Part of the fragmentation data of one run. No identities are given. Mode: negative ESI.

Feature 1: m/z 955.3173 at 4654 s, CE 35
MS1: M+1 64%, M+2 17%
464.1172 11
487.1824 100
488.3107 92
682.3130 7
804.1642 21
813.1433 8
834.7499 9
836.3517 16
865.1150 22
937.6221 30

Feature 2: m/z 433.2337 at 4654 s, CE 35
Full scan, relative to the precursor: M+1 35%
153.0419 4
274.2437 4
306.2963 7
357.3829 100
387.1012 3
389.3476 96
401.3184 9
404.9981 4
415.1792 4

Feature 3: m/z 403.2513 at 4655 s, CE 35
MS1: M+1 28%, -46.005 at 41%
273.3360 4
339.2425 41
357.2072 100
359.2668 22
369.3849 3
385.1275 8

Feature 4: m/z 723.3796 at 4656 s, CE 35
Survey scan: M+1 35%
253.2888 4
397.3530 8
398.3339 3
633.2896 4
639.6771 5
652.3830 4
677.3524 47
678.2711 100
680.3969 3
704.6411 6

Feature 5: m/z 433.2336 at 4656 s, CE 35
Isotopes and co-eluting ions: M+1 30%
305.7130 4
357.3011 100
358.1966 3
387.3326 3
389.2566 93
401.3929 13
405.2992 11
415.0783 5

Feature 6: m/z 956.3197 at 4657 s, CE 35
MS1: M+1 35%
477.2807 14
487.2733 100
488.3099 93
506.3384 18
570.5458 21
646.4191 17
836.2147 12
894.5703 18
937.6617 18
938.5132 14

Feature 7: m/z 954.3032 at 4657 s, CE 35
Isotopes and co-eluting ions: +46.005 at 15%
503.1955 25
504.1172 25
815.4056 27
816.2544 44
817.7670 20
818.3870 18
833.2379 41
834.2623 100
894.9444 11
936.1309 13

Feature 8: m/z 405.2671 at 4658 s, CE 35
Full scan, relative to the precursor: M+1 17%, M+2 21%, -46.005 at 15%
312.3022 17
341.3225 28
345.1708 5
355.3307 28
359.3272 99
360.3235 5
361.3042 6
373.3553 4
377.0232 5
387.2861 100

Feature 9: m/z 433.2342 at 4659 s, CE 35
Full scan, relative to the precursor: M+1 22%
306.3740 6
357.2697 100
358.0937 4
387.1350 5
389.3219 89
401.3379 12
405.2647 8
415.3474 3

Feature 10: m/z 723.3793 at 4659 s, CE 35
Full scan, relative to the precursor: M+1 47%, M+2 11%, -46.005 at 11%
397.2916 13
398.1273 12
428.2233 11
527.5162 20
545.3972 30
556.4116 10
662.0186 14
677.2344 44
678.3185 100
706.2380 48

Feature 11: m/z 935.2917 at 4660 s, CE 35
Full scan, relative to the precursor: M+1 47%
771.3924 4
787.3231 4
797.2553 100
815.1586 4

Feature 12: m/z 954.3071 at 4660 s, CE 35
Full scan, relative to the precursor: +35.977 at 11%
503.3553 12
504.4626 10
680.1749 11
815.4572 21
816.2560 29
817.4153 23
818.2897 23
833.2366 29
834.2474 100
910.3266 12

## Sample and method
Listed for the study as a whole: Petroselinum crispum, blank sample
Instrument: LTQ-FT (Thermo Fisher Scientific)
This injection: tissue: root; organism: Petroselinum crispum; treatment: cultivation shelf grown, 34S labeled; cultivar: Paramount
Dataset: LC-MS analysis of parsley
